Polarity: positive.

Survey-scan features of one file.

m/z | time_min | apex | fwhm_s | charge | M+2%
250.177 | 4.65 | 6.6e3 | 7 | - | -
237.002 | 4.66 | 4.9e3 | 4 | - | -
279.092 | 4.67 | 1.0e4 | 55 | 1 | -
271.188 | 4.70 | 8.9e3 | 3 | - | -
231.907 | 4.70 | 6.1e3 | 18 | - | -
130.967 | 4.70 | 2.5e4 | 48 | - | -
247.176 | 4.72 | 5.2e3 | 2 | - | -
225.198 | 4.72 | 3.7e4 | 3 | 1 | -
292.153 | 4.73 | 2.0e4 | 3 | 1 | -
215.092 | 4.76 | 5.0e3 | 50 | - | -
156.041 | 4.76 | 9.1e3 | 123 | 2 | -
236.999 | 4.77 | 5.7e3 | 19 | - | -
165.046 | 4.77 | 6.5e3 | 33 | 2 | -
260.166 | 4.79 | 9.7e3 | 6 | - | -
260.169 | 4.79 | 9.4e3 | 2 | - | -
143.996 | 4.80 | 2.7e4 | 77 | - | -
355.261 | 4.83 | 9.4e3 | 3 | - | -
353.156 | 4.83 | 7.3e3 | 2 | - | -
231.907 | 4.83 | 6.4e3 | 8 | - | -
142.976 | 4.84 | 3.3e4 | 124 | - | -
272.936 | 4.86 | 7.7e3 | 3 | - | -
208.943 | 4.86 | 5.7e3 | 104 | - | -
309.132 | 4.86 | 1.5e4 | 3 | 1 | -
365.276 | 4.86 | 4.9e3 | 2 | - | -
272.933 | 4.88 | 7.8e3 | 27 | - | -
299.183 | 4.90 | 2.8e4 | 2 | 1 | -
414.299 | 4.91 | 7.4e3 | 3 | 1 | -
230.246 | 4.93 | 4.5e4 | 3 | 1 | -
165.046 | 4.95 | 6.2e3 | 87 | 2 | -
82.014 | 4.95 | 5.7e3 | 123 | - | -
344.218 | 4.97 | 6.1e3 | 3 | 1 | -
616.176 | 4.98 | 2.0e4 | 3 | 1 | 8
288.291 | 4.98 | 1.2e4 | 2 | - | -
385.305 | 4.98 | 5.3e3 | 2 | - | -
245.077 | 4.99 | 5.3e3 | 2 | - | -
184.003 | 5.00 | 1.3e4 | 115 | - | -
123.040 | 5.00 | 1.2e4 | 124 | - | -
239.966 | 5.01 | 8.2e3 | 39 | 1 | -
88.952 | 5.01 | 1.6e4 | 2 | - | -
198.940 | 5.01 | 1.4e4 | 8 | 1 | -
188.919 | 5.01 | 1.0e4 | 2 | - | -
231.908 | 5.01 | 7.7e3 | 15 | - | -
273.955 | 5.01 | 5.5e3 | 4 | - | -
100.112 | 5.01 | 4.8e3 | 1 | - | -
167.013 | 5.02 | 1.5e4 | 121 | - | -
272.936 | 5.02 | 7.9e3 | 9 | - | -
272.257 | 5.02 | 1.1e4 | 3 | - | -
254.249 | 5.02 | 8.6e3 | 2 | 1 | -
272.260 | 5.03 | 1.2e4 | 2 | - | -
236.999 | 5.03 | 5.1e3 | 13 | - | -
97.992 | 5.05 | 4.1e4 | 123 | - | -
158.028 | 5.05 | 2.6e4 | 124 | - | -
272.933 | 5.06 | 8.2e3 | 4 | - | -
200.238 | 5.06 | 2.8e4 | 2 | 1 | -
140.998 | 5.07 | 8.0e3 | 2 | - | -
288.291 | 5.09 | 5.0e4 | 2 | 1 | -
139.018 | 5.09 | 5.6e3 | 122 | - | -
491.229 | 5.11 | 3.9e4 | 2 | 1 | 49
215.158 | 5.11 | 3.6e4 | 3 | - | -
535.205 | 5.11 | 1.7e4 | 2 | 1 | 100
318.106 | 5.11 | 1.0e4 | 3 | 1 | 47
185.117 | 5.11 | 6.0e3 | 4 | - | -
254.246 | 5.14 | 1.1e4 | 3 | - | -
214.252 | 5.16 | 1.2e4 | 2 | - | -
272.936 | 5.16 | 8.5e3 | 2 | - | -
348.989 | 5.16 | 5.6e3 | 4 | - | -
350.985 | 5.17 | 5.4e3 | 4 | - | -
272.933 | 5.17 | 8.1e3 | 7 | - | -
419.242 | 5.19 | 5.2e3 | 3 | - | -
480.351 | 5.19 | 1.2e4 | 2 | 1 | -
256.299 | 5.19 | 5.9e3 | 3 | - | -
134.117 | 5.19 | 5.3e3 | 122 | - | -
462.342 | 5.20 | 1.6e4 | 2 | 1 | -
228.267 | 5.21 | 6.0e3 | 3 | 1 | -
158.961 | 5.22 | 1.0e4 | 114 | - | -
185.115 | 5.24 | 7.0e3 | 121 | - | -
237.002 | 5.24 | 4.8e3 | 2 | - | -
232.927 | 5.25 | 7.1e3 | 122 | - | -
112.978 | 5.26 | 1.0e4 | 123 | - | -
236.999 | 5.27 | 5.0e3 | 6 | - | -
839.459 | 5.28 | 7.9e3 | 3 | - | -
462.342 | 5.28 | 7.2e3 | 2 | - | -
110.009 | 5.28 | 1.5e4 | 106 | - | -
839.659 | 5.28 | 7.8e3 | 3 | - | -
847.252 | 5.28 | 4.8e3 | 3 | - | -
280.263 | 5.32 | 3.1e4 | 2 | 1 | -
174.128 | 5.32 | 2.4e4 | 3 | 1 | -
298.273 | 5.32 | 5.1e3 | 3 | - | -
387.323 | 5.33 | 5.1e4 | 3 | - | -
324.235 | 5.34 | 1.7e4 | 2 | 1 | -
272.933 | 5.38 | 7.9e3 | 6 | - | -
231.910 | 5.38 | 5.7e3 | 5 | - | -
286.272 | 5.40 | 1.0e4 | 2 | 1 | -
126.991 | 5.40 | 4.9e3 | 45 | - | -
464.356 | 5.41 | 7.9e3 | 2 | - | -
236.999 | 5.41 | 5.0e3 | 14 | - | -
437.193 | 5.41 | 2.3e4 | 3 | 1 | 5
453.168 | 5.41 | 7.3e3 | 3 | 1 | -
415.212 | 5.42 | 7.4e3 | 3 | 1 | -
429.368 | 5.43 | 2.2e4 | 2 | 1 | -
231.907 | 5.43 | 5.4e3 | 4 | - | -
476.220 | 5.44 | 3.2e4 | 4 | 1 | 8
346.198 | 5.44 | 1.7e4 | 3 | 1 | -
459.465 | 5.45 | 4.5e4 | 3 | 1 | -
238.112 | 5.45 | 4.4e4 | 3 | 2 | -
159.077 | 5.45 | 1.3e4 | 2 | - | -
325.139 | 5.45 | 1.3e4 | 2 | 1 | -
307.128 | 5.45 | 1.1e4 | 3 | 1 | -
482.322 | 5.45 | 9.4e3 | 2 | 1 | -
521.215 | 5.45 | 7.3e3 | 3 | 1 | -
230.122 | 5.45 | 8.0e3 | 2 | - | -
459.633 | 5.45 | 6.8e3 | 2 | - | -
288.200 | 5.47 | 3.3e4 | 2 | 1 | -
413.337 | 5.48 | 6.7e4 | 2 | 1 | -
337.234 | 5.49 | 5.3e3 | 6 | 1 | -
437.192 | 5.49 | 5.2e3 | 13 | - | -
468.307 | 5.50 | 1.6e4 | 3 | 1 | -
302.305 | 5.50 | 4.3e4 | 2 | 1 | -
293.210 | 5.50 | 5.3e3 | 3 | - | -
457.229 | 5.51 | 6.7e3 | 2 | - | -
279.097 | 5.51 | 4.1e4 | 2 | 1 | -
298.045 | 5.51 | 3.0e4 | 1 | - | -
318.878 | 5.51 | 1.1e4 | 1 | - | -
188.919 | 5.51 | 1.0e4 | 2 | - | -
101.950 | 5.51 | 9.7e3 | 2 | - | -
231.909 | 5.51 | 6.7e3 | 31 | - | -
214.090 | 5.52 | 4.6e4 | 124 | - | -
539.209 | 5.52 | 1.4e4 | 2 | 1 | -
239.966 | 5.52 | 7.8e3 | 49 | - | -
300.289 | 5.53 | 6.7e3 | 3 | - | -
531.265 | 5.54 | 9.6e3 | 2 | 1 | -
272.933 | 5.54 | 7.8e3 | 4 | - | -
272.200 | 5.55 | 1.6e4 | 3 | 1 | -
459.378 | 5.55 | 6.6e3 | 3 | 1 | -
288.200 | 5.57 | 4.6e4 | 3 | 1 | 5
455.384 | 5.59 | 8.9e3 | 2 | 1 | -
312.289 | 5.60 | 8.2e3 | 3 | 1 | -
426.260 | 5.60 | 1.5e4 | 3 | 1 | -
382.316 | 5.62 | 1.3e4 | 3 | 1 | -
175.133 | 5.62 | 6.9e3 | 3 | - | -
270.316 | 5.62 | 6.0e3 | 3 | - | -
253.633 | 5.62 | 4.0e4 | 3 | 2 | -
490.289 | 5.62 | 1.7e4 | 3 | 1 | -
552.259 | 5.62 | 1.0e4 | 3 | 1 | -
468.530 | 5.62 | 5.3e3 | 2 | - | -
104.108 | 5.63 | 3.9e4 | 3 | 1 | -
282.281 | 5.63 | 9.0e3 | 3 | - | -
262.637 | 5.63 | 7.2e3 | 3 | - | -
295.610 | 5.63 | 5.6e3 | 3 | 2 | -
263.204 | 5.64 | 9.5e3 | 3 | - | -
452.277 | 5.66 | 2.4e4 | 2 | 1 | -
311.257 | 5.66 | 1.4e4 | 3 | - | -
245.615 | 5.66 | 5.2e3 | 2 | - | -
350.254 | 5.66 | 5.0e3 | 5 | 1 | -
518.322 | 5.67 | 7.4e3 | 3 | 1 | -
160.987 | 5.67 | 5.5e3 | 39 | - | -
266.638 | 5.68 | 1.4e4 | 3 | - | -
272.933 | 5.68 | 7.3e3 | 5 | - | -
494.322 | 5.69 | 5.1e4 | 3 | 1 | -
228.270 | 5.69 | 2.6e4 | 2 | 1 | -
266.284 | 5.72 | 5.4e4 | 2 | 1 | -
300.292 | 5.72 | 5.7e4 | 2 | 1 | 3
322.270 | 5.72 | 2.6e4 | 2 | 1 | -
252.269 | 5.72 | 1.3e4 | 3 | - | -
264.268 | 5.72 | 1.0e4 | 3 | - | -
289.143 | 5.74 | 5.5e4 | 3 | 1 | -
149.060 | 5.74 | 7.8e3 | 3 | - | -
496.265 | 5.75 | 5.7e3 | 3 | - | -
416.337 | 5.76 | 1.7e4 | 3 | 1 | -
237.629 | 5.77 | 6.1e3 | 3 | - | -
474.258 | 5.77 | 3.3e4 | 2 | 1 | -
490.225 | 5.77 | 3.2e4 | 2 | 1 | -
434.265 | 5.77 | 2.2e4 | 3 | - | -
311.258 | 5.77 | 2.0e4 | 3 | 1 | -
452.491 | 5.77 | 1.7e4 | 2 | - | -
410.266 | 5.77 | 1.1e4 | 3 | 1 | -
374.319 | 5.77 | 6.4e3 | 3 | 1 | -
435.275 | 5.77 | 5.7e3 | 3 | - | -
470.198 | 5.77 | 5.4e3 | 3 | - | -
429.170 | 5.77 | 5.1e3 | 3 | 1 | -
447.183 | 5.78 | 4.4e4 | 2 | 1 | 4
245.615 | 5.78 | 3.7e4 | 3 | 2 | -
242.285 | 5.78 | 7.7e3 | 3 | 1 | -
267.139 | 5.80 | 3.0e4 | 3 | - | -
492.271 | 5.80 | 4.8e3 | 3 | 2 | -
494.549 | 5.80 | 3.7e4 | 2 | 1 | -
578.273 | 5.80 | 2.5e4 | 3 | 1 | 5
308.616 | 5.80 | 1.4e4 | 3 | 2 | -
258.653 | 5.80 | 1.0e4 | 2 | 2 | -
595.263 | 5.80 | 8.3e3 | 3 | 1 | -
476.312 | 5.80 | 5.7e3 | 3 | - | -
513.297 | 5.80 | 5.5e3 | 2 | 2 | -
177.954 | 5.80 | 4.8e3 | 20 | - | -
275.644 | 5.81 | 7.3e3 | 4 | - | -
300.626 | 5.81 | 5.5e3 | 3 | 1 | -
372.309 | 5.81 | 6.3e4 | 2 | 1 | -
258.281 | 5.82 | 9.5e3 | 3 | 1 | -
304.299 | 5.82 | 1.6e4 | 3 | 1 | -
258.278 | 5.82 | 9.0e3 | 2 | 1 | -
255.193 | 5.83 | 3.2e4 | 3 | - | -
482.326 | 5.83 | 5.9e3 | 3 | 1 | -
272.936 | 5.84 | 6.4e3 | 5 | - | -
277.236 | 5.84 | 9.2e3 | 3 | 1 | -
322.295 | 5.84 | 6.7e3 | 3 | 1 | -
256.299 | 5.85 | 6.3e3 | 3 | - | -
343.245 | 5.86 | 3.3e4 | 3 | - | -
321.264 | 5.86 | 1.8e4 | 3 | - | -
511.155 | 5.86 | 1.5e4 | 3 | 1 | 5
527.133 | 5.86 | 9.6e3 | 3 | 1 | 11
61.008 | 5.86 | 7.0e3 | 116 | - | -
284.295 | 5.87 | 1.9e4 | 3 | 1 | -
330.300 | 5.87 | 5.6e3 | 3 | 1 | -
473.193 | 5.88 | 4.9e3 | 2 | - | -
478.293 | 5.88 | 2.7e4 | 3 | 1 | 4
337.274 | 5.88 | 1.3e4 | 3 | - | -
415.352 | 5.88 | 1.3e4 | 2 | - | -
473.200 | 5.88 | 4.9e3 | 3 | - | -
502.292 | 5.90 | 1.8e4 | 3 | 1 | -
361.270 | 5.90 | 5.4e3 | 3 | 1 | -
279.647 | 5.91 | 1.9e4 | 3 | 2 | -
361.275 | 5.91 | 5.6e3 | 4 | 1 | -
272.933 | 5.91 | 6.7e3 | 6 | - | -
542.317 | 5.91 | 6.7e3 | 3 | 1 | -
544.339 | 5.92 | 1.3e4 | 3 | 1 | -
291.196 | 5.93 | 1.0e4 | 3 | - | -
279.096 | 5.93 | 7.7e3 | 4 | - | -
442.353 | 5.93 | 6.5e3 | 5 | 1 | -
399.328 | 5.95 | 5.5e3 | 4 | - | -
482.323 | 5.96 | 5.7e4 | 2 | 1 | 3
260.641 | 5.96 | 1.2e4 | 3 | 2 | -
483.324 | 5.96 | 1.1e4 | 3 | 1 | -
260.638 | 5.96 | 1.1e4 | 3 | 2 | -
526.292 | 5.97 | 1.6e4 | 3 | 1 | -
398.325 | 5.97 | 2.3e4 | 4 | - | -
568.337 | 5.99 | 1.7e4 | 3 | 1 | -
302.214 | 5.99 | 7.3e3 | 3 | 1 | -
250.634 | 5.99 | 5.6e3 | 3 | - | -
303.647 | 5.99 | 5.5e3 | 3 | 2 | -
473.197 | 5.99 | 4.2e4 | 3 | 1 | -
500.272 | 5.99 | 3.2e4 | 3 | 1 | -
516.239 | 5.99 | 2.5e4 | 3 | 1 | -
478.514 | 5.99 | 1.7e4 | 2 | - | -
460.280 | 5.99 | 1.6e4 | 3 | 1 | -
455.187 | 5.99 | 1.1e4 | 3 | - | -
259.127 | 5.99 | 8.8e3 | 3 | - | -
497.197 | 5.99 | 8.1e3 | 3 | 1 | -
272.936 | 5.99 | 5.2e3 | 2 | - | -
337.274 | 6.00 | 2.0e4 | 3 | 1 | -
524.275 | 6.00 | 7.1e3 | 3 | - | -
314.305 | 6.01 | 4.1e4 | 3 | 1 | -
457.399 | 6.01 | 8.6e3 | 3 | 1 | -
255.232 | 6.01 | 5.7e3 | 3 | - | -
603.290 | 6.02 | 1.0e4 | 4 | - | -
330.127 | 6.02 | 1.0e4 | 3 | - | -
483.246 | 6.02 | 7.0e3 | 3 | - | -
659.246 | 6.02 | 6.4e3 | 4 | 1 | -
643.277 | 6.02 | 6.2e3 | 4 | 1 | 30
518.288 | 6.02 | 5.7e3 | 2 | 2 | -
520.570 | 6.02 | 5.8e4 | 3 | 1 | -
604.290 | 6.02 | 3.7e4 | 3 | 1 | -
291.646 | 6.02 | 2.8e4 | 3 | 2 | -
271.660 | 6.02 | 1.8e4 | 3 | 2 | -
321.624 | 6.02 | 1.7e4 | 3 | 2 | -
566.322 | 6.02 | 1.6e4 | 2 | 1 | -
520.752 | 6.02 | 1.2e4 | 2 | - | -
621.281 | 6.02 | 1.2e4 | 3 | 1 | -
459.355 | 6.02 | 1.1e4 | 3 | - | -
539.313 | 6.02 | 9.6e3 | 2 | 2 | -
558.293 | 6.02 | 8.1e3 | 2 | - | -
313.634 | 6.02 | 6.8e3 | 3 | 2 | -
628.290 | 6.02 | 5.7e3 | 3 | 1 | -
627.295 | 6.02 | 5.3e3 | 2 | - | -
588.310 | 6.02 | 4.8e3 | 3 | 1 | -
436.282 | 6.04 | 1.1e4 | 4 | 1 | -
272.936 | 6.08 | 6.4e3 | 6 | - | -
330.335 | 6.09 | 1.3e4 | 3 | 1 | -
272.933 | 6.09 | 6.4e3 | 11 | - | -
448.340 | 6.10 | 1.1e4 | 3 | 1 | -
466.293 | 6.11 | 2.4e4 | 3 | 1 | -
424.342 | 6.12 | 2.9e4 | 3 | 1 | 5
235.169 | 6.12 | 2.7e4 | 3 | 1 | -
508.340 | 6.13 | 3.9e4 | 3 | 1 | 4
273.646 | 6.13 | 9.4e3 | 3 | 2 | -
298.347 | 6.13 | 7.7e3 | 3 | 1 | -
281.247 | 6.14 | 5.9e3 | 4 | - | -
528.311 | 6.14 | 5.4e3 | 3 | - | -
340.321 | 6.14 | 4.7e4 | 3 | 1 | -
81.521 | 6.14 | 2.0e4 | 123 | - | -
246.623 | 6.14 | 2.0e4 | 3 | 2 | -
492.240 | 6.14 | 1.1e4 | 3 | 1 | -
286.310 | 6.15 | 3.6e4 | 3 | 1 | -
268.301 | 6.15 | 1.8e4 | 3 | - | -
476.274 | 6.15 | 1.6e4 | 3 | 1 | -
449.197 | 6.15 | 9.1e3 | 3 | - | -
279.233 | 6.15 | 3.9e4 | 3 | 1 | -
570.353 | 6.15 | 5.7e3 | 3 | 1 | -
462.298 | 6.16 | 1.6e4 | 3 | 1 | -
240.099 | 6.17 | 1.2e4 | 3 | 1 | -
268.660 | 6.17 | 1.1e4 | 3 | - | -
603.296 | 6.17 | 9.2e3 | 2 | 1 | -
459.246 | 6.17 | 6.0e3 | 3 | - | -
496.567 | 6.17 | 5.2e4 | 3 | 1 | -
580.292 | 6.17 | 4.1e4 | 3 | 1 | 5
184.074 | 6.17 | 2.2e4 | 3 | - | -
309.625 | 6.17 | 2.0e4 | 3 | 2 | -
597.280 | 6.17 | 1.2e4 | 3 | - | -
276.654 | 6.17 | 1.2e4 | 3 | 2 | -
534.293 | 6.17 | 1.0e4 | 2 | 1 | -
515.313 | 6.17 | 1.0e4 | 2 | 2 | -
496.743 | 6.17 | 8.8e3 | 2 | - | -
336.219 | 6.17 | 8.5e3 | 3 | - | -
301.635 | 6.17 | 8.0e3 | 3 | 2 | -
564.312 | 6.17 | 5.4e3 | 3 | 1 | -
435.285 | 6.20 | 7.4e3 | 24 | - | -
272.936 | 6.20 | 6.0e3 | 3 | - | -
184.003 | 6.21 | 9.4e3 | 5 | - | -
255.945 | 6.21 | 9.1e3 | 8 | - | -
332.330 | 6.22 | 6.8e3 | 3 | 1 | -
124.088 | 6.24 | 3.0e4 | 71 | - | -
504.308 | 6.24 | 2.7e4 | 3 | 1 | -
303.231 | 6.24 | 2.3e4 | 3 | 1 | -
796.534 | 6.25 | 1.2e4 | 3 | 1 | 10
752.511 | 6.26 | 6.5e4 | 3 | 1 | 8
546.353 | 6.26 | 5.7e4 | 3 | 1 | -
292.654 | 6.26 | 1.3e4 | 3 | 2 | -
757.463 | 6.26 | 1.2e4 | 3 | - | -
757.469 | 6.27 | 1.1e4 | 4 | - | -
316.232 | 6.27 | 6.5e3 | 4 | - | -
291.255 | 6.27 | 4.7e4 | 2 | 1 | -
336.310 | 6.27 | 2.6e4 | 2 | 1 | -
568.336 | 6.27 | 2.2e4 | 2 | 1 | -
151.097 | 6.27 | 1.0e4 | 2 | - | -
555.235 | 6.27 | 9.9e3 | 2 | 1 | -
329.208 | 6.27 | 7.1e3 | 3 | - | -
782.562 | 6.27 | 6.2e3 | 3 | - | -
560.222 | 6.27 | 6.1e3 | 2 | - | -
725.554 | 6.27 | 5.1e3 | 2 | 1 | -
274.602 | 6.27 | 5.0e3 | 2 | - | -
165.104 | 6.27 | 4.8e3 | 2 | - | -
357.261 | 6.28 | 6.4e4 | 3 | 1 | -
335.278 | 6.28 | 4.4e4 | 2 | - | -
538.244 | 6.28 | 2.0e4 | 2 | 1 | -
490.224 | 6.28 | 2.0e4 | 3 | 1 | -
282.277 | 6.28 | 1.5e4 | 2 | 1 | -
492.740 | 6.28 | 8.6e3 | 2 | - | -
380.335 | 6.28 | 8.5e3 | 3 | 1 | -
510.214 | 6.28 | 7.1e3 | 3 | 1 | 46
484.249 | 6.28 | 7.0e3 | 2 | - | -
256.128 | 6.28 | 6.4e3 | 3 | - | -
467.207 | 6.28 | 6.1e3 | 2 | - | -
907.574 | 6.28 | 5.9e3 | 3 | - | -
365.134 | 6.28 | 5.1e3 | 3 | - | -
473.266 | 6.28 | 5.4e4 | 2 | 2 | -
454.679 | 6.28 | 4.2e4 | 2 | 1 | -
247.125 | 6.28 | 3.7e4 | 3 | - | -
713.441 | 6.28 | 2.8e4 | 3 | 1 | 9
945.517 | 6.28 | 2.4e4 | 2 | 1 | 10
454.789 | 6.28 | 1.8e4 | 2 | - | -
433.231 | 6.28 | 1.3e4 | 3 | - | -
259.147 | 6.28 | 1.2e4 | 2 | - | -
472.213 | 6.28 | 1.1e4 | 3 | - | -
465.276 | 6.28 | 7.7e3 | 2 | 2 | -
265.596 | 6.28 | 6.7e3 | 2 | - | -
393.240 | 6.28 | 5.2e3 | 3 | - | -
739.903 | 6.29 | 7.4e3 | 2 | 2 | -
431.185 | 6.29 | 5.7e3 | 3 | - | -
513.261 | 6.29 | 2.1e4 | 2 | 2 | -
505.273 | 6.29 | 8.9e3 | 2 | 2 | -
647.433 | 6.29 | 7.7e3 | 3 | - | -
463.762 | 6.29 | 6.4e3 | 3 | 2 | -
450.353 | 6.29 | 5.5e3 | 3 | - | -
474.750 | 6.29 | 4.9e3 | 3 | 1 | -
669.416 | 6.30 | 5.4e4 | 3 | 1 | 6
987.566 | 6.30 | 4.1e4 | 2 | 1 | 9
486.300 | 6.30 | 2.1e4 | 3 | 2 | -
993.119 | 6.30 | 8.3e3 | 2 | - | -
472.767 | 6.30 | 7.8e3 | 3 | - | -
971.585 | 6.30 | 7.1e3 | 2 | 1 | 25
792.427 | 6.30 | 5.0e3 | 2 | - | -
366.336 | 6.31 | 2.3e4 | 3 | 1 | -
482.737 | 6.31 | 9.4e3 | 3 | - | -
752.940 | 6.31 | 8.9e3 | 3 | 1 | -
685.390 | 6.31 | 5.0e3 | 3 | 1 | -
159.947 | 6.31 | 4.8e3 | 4 | - | -
496.969 | 6.31 | 4.1e4 | 2 | - | -
184.074 | 6.31 | 3.4e4 | 3 | - | -
356.529 | 6.31 | 3.3e4 | 3 | 3 | -
280.174 | 6.31 | 3.2e4 | 3 | - | -
498.109 | 6.31 | 3.0e4 | 1 | - | -
499.206 | 6.31 | 2.2e4 | 1 | - | -
515.545 | 6.31 | 2.0e4 | 2 | - | -
755.488 | 6.31 | 1.7e4 | 2 | 2 | -
177.958 | 6.31 | 1.4e4 | 5 | - | -
525.298 | 6.31 | 1.1e4 | 3 | - | -
374.188 | 6.31 | 1.1e4 | 3 | 2 | -
297.149 | 6.31 | 8.8e3 | 3 | - | -
534.790 | 6.31 | 8.7e3 | 3 | 1 | -
517.310 | 6.31 | 7.6e3 | 2 | 2 | -
342.335 | 6.31 | 6.3e3 | 3 | - | -
557.287 | 6.31 | 6.2e3 | 3 | - | -
